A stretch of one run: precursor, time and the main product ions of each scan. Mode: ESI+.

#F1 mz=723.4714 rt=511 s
151.0737 49,
156.1361 46,
158.9631 53,
181.1001 50,
192.1148 46,
209.0840 51,
218.9949 49,
235.1283 46,
243.0655 78,
253.0995 54,
281.0990 104,
283.1088 52,
299.1273 57,
303.1635 57,
305.0233 50,
323.1136 57,
347.2607 66,
349.2100 48,
357.1819 48,
363.1783 75,
385.2533 51,
398.7489 46,
398.9476 49,
399.2103 999,
400.2130 290,
401.2055 83,
409.1901 52,
451.2216 48,
507.2762 49,
522.3598 53,
563.3699 51,
650.4703 50,
652.4204 52,
682.0268 50,
703.5289 52,
721.4507 116

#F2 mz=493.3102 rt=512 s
115.0756 129,
137.0595 189,
140.0644 124,
151.1130 126,
161.1053 134,
173.0442 164,
176.0144 144,
195.0999 126,
222.8871 154,
223.1265 497,
234.1563 202,
235.1255 144,
249.1523 237,
251.1293 146,
270.1412 126,
279.1559 999,
280.1587 212,
287.1811 116,
291.1566 156,
291.1872 154,
295.1544 214,
311.1139 126,
322.2133 121,
333.1820 146,
334.1841 124,
335.2172 265,
363.2162 227,
377.2137 134,
379.1882 121,
391.2775 129,
393.2133 169,
394.2387 144,
395.2646 126,
423.2674 136,
491.2852 141,
493.3033 232

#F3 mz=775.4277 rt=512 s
130.0993 90,
156.1338 87,
165.0537 78,
188.1371 85,
211.0307 70,
213.1227 62,
226.9577 78,
235.0919 72,
237.1219 85,
239.1268 95,
239.7580 70,
267.1182 80,
285.1852 75,
293.1427 67,
295.1402 85,
325.2203 92,
334.2379 70,
347.2608 64,
352.1575 70,
362.9246 65,
381.2262 106,
399.2091 999,
400.2151 340,
418.8825 83,
431.1985 70,
433.1776 75,
440.2419 65,
449.2815 69,
457.2691 78,
466.3292 69,
522.3057 82,
567.3634 70,
575.1338 75,
583.0915 64,
599.3024 69,
716.7158 90

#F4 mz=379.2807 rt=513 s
133.1168 24,
137.0576 28,
145.9386 25,
147.1164 26,
156.1377 101,
156.1736 26,
165.0869 29,
180.1084 26,
207.0952 40,
210.1212 26,
219.1365 26,
220.1096 29,
223.0951 30,
234.0894 23,
237.1510 25,
242.9263 26,
253.1094 26,
261.1491 23,
265.1642 24,
267.1313 37,
268.7434 25,
298.1615 25,
313.2796 26,
319.2203 46,
320.2307 26,
321.2320 29,
325.1020 30,
333.2784 23,
343.1799 24,
374.4582 27,
375.9458 38,
377.1350 23,
377.2200 39,
377.2599 51,
377.4016 27,
379.2831 999

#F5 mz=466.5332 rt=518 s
59.0379 77,
110.0665 93,
141.0907 82,
175.9960 77,
182.0871 89,
195.0960 79,
197.0609 109,
199.0915 158,
201.0442 81,
205.0844 93,
209.1146 140,
209.1505 79,
221.1288 82,
223.0922 89,
237.1534 102,
239.1638 89,
242.2843 117,
249.1435 77,
253.1031 81,
257.1391 93,
269.2493 84,
293.2059 93,
306.2135 79,
317.1761 84,
317.2221 77,
322.2456 81,
323.1830 114,
335.2159 133,
347.2242 93,
363.2243 82,
367.2435 124,
385.6953 107,
391.2914 82,
463.2842 172,
464.2779 88,
466.5353 999

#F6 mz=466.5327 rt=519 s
122.0729 101,
138.0723 86,
167.0329 79,
178.1006 81,
181.0876 79,
186.9953 78,
188.9922 101,
189.0661 106,
195.1014 110,
197.0541 89,
199.0957 213,
219.1659 78,
223.1291 226,
235.1315 143,
248.1389 79,
249.8311 95,
251.1333 147,
252.1321 86,
263.0914 91,
263.1656 98,
265.1466 91,
284.1411 76,
293.1733 81,
306.2156 175,
307.1840 110,
307.2201 91,
323.1815 105,
355.2071 79,
363.2848 74,
364.0702 74,
365.2670 113,
367.2368 127,
371.2730 76,
407.2787 84,
463.7718 79,
466.5331 999

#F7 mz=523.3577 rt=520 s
128.9964 77,
177.0109 86,
195.0605 77,
199.0881 82,
208.1387 82,
209.0789 329,
211.0933 215,
223.1320 181,
234.1651 92,
236.1344 119,
240.1185 89,
249.1471 107,
250.1133 107,
251.1243 999,
252.1240 225,
266.0948 79,
293.1717 111,
293.2175 85,
309.1796 96,
312.1886 79,
319.1876 147,
333.2005 114,
349.1879 79,
351.1724 209,
352.1870 102,
391.2455 363,
393.2219 409,
394.2273 102,
405.2556 101,
409.2508 82,
421.2592 172,
422.2602 175,
423.2684 154,
521.3142 148,
521.3475 341,
523.3589 340

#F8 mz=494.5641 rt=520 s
108.0551 145,
115.0393 93,
119.0885 89,
142.0280 98,
165.0858 89,
166.0931 84,
167.0681 98,
170.9306 89,
171.0789 84,
194.1279 85,
197.0806 191,
223.1338 144,
226.1126 93,
226.9538 124,
249.1428 105,
270.3145 124,
279.1613 145,
283.1626 98,
283.2195 116,
291.1588 89,
292.1589 89,
295.1080 89,
308.2008 94,
324.2235 158,
333.2011 111,
334.2077 98,
353.6712 93,
356.9157 122,
393.2312 89,
423.2796 93,
438.3235 85,
479.2643 85,
491.2882 124,
491.3365 87,
492.3295 133,
494.5665 999

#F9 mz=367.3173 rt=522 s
98.9741 104,
99.0454 100,
123.0414 164,
153.0490 100,
161.0472 118,
161.1280 83,
165.0923 89,
166.0948 104,
170.0941 98,
193.0788 93,
193.1092 87,
207.1439 79,
208.1410 904,
209.1440 158,
212.2145 85,
223.1301 251,
227.1641 79,
231.0520 143,
251.0655 85,
263.1916 108,
265.1672 122,
267.1585 83,
273.1845 98,
276.1456 93,
290.2102 85,
292.2645 79,
298.8524 85,
303.1501 85,
305.2426 89,
319.2203 96,
325.1738 93,
335.7530 83,
365.2155 85,
365.2668 295,
365.2916 83,
367.3188 999

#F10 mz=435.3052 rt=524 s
122.0555 80,
125.9839 80,
139.1148 89,
154.1241 76,
159.0788 104,
163.0685 86,
165.0870 84,
171.0791 80,
177.0958 84,
184.8982 91,
189.0854 80,
207.0123 97,
208.1532 99,
223.1339 75,
225.1624 76,
237.1098 80,
261.1460 80,
267.1607 76,
275.0854 75,
278.1995 102,
301.2116 153,
301.2651 84,
308.1942 91,
335.2538 71,
336.1689 86,
365.2598 75,
374.1735 73,
387.2952 88,
392.3234 76,
394.2647 71,
395.1146 78,
415.2300 75,
420.7785 110,
433.1324 73,
433.2962 76,
435.3093 999

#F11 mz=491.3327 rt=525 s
99.0850 999,
123.0444 435,
159.1717 392,
167.0613 314,
181.0879 364,
182.0858 335,
192.0793 378,
193.1195 314,
194.9495 321,
205.0645 314,
211.0308 414,
223.1344 328,
233.0798 321,
234.1620 421,
235.0936 635,
237.1006 364,
250.9584 342,
251.1318 364,
279.1583 428,
284.3090 371,
288.9188 321,
295.1459 314,
334.2127 378,
334.2454 763,
335.1845 307,
362.2164 307,
362.2618 328,
363.2133 578,
366.2148 321,
377.1892 350,
379.2078 371,
395.2965 400,
439.7538 307,
488.8206 364,
489.4564 400,
491.3267 464

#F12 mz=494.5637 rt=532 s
99.0810 69,
147.8316 54,
164.1169 54,
169.0913 54,
177.0851 54,
188.1016 58,
220.1154 69,
224.1350 56,
226.9513 82,
265.1448 59,
279.1535 127,
287.0901 55,
288.9215 86,
295.1509 73,
297.1352 63,
304.1729 61,
315.2407 62,
323.1826 288,
326.1504 56,
333.2063 59,
333.2380 81,
349.2810 71,
353.1926 61,
362.1595 65,
363.2016 54,
364.2115 83,
367.3157 84,
393.2202 101,
419.6811 61,
451.2667 86,
452.1609 54,
478.2981 62,
491.3366 121,
492.3220 56,
492.4136 63,
494.5637 999

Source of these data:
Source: Cyanobacteria
Acquired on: maXis
Preparation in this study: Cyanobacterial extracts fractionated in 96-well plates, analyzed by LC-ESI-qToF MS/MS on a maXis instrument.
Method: LC-ESI-qToF MS/MS, maXis
Project: Cyanobacteria
Accession: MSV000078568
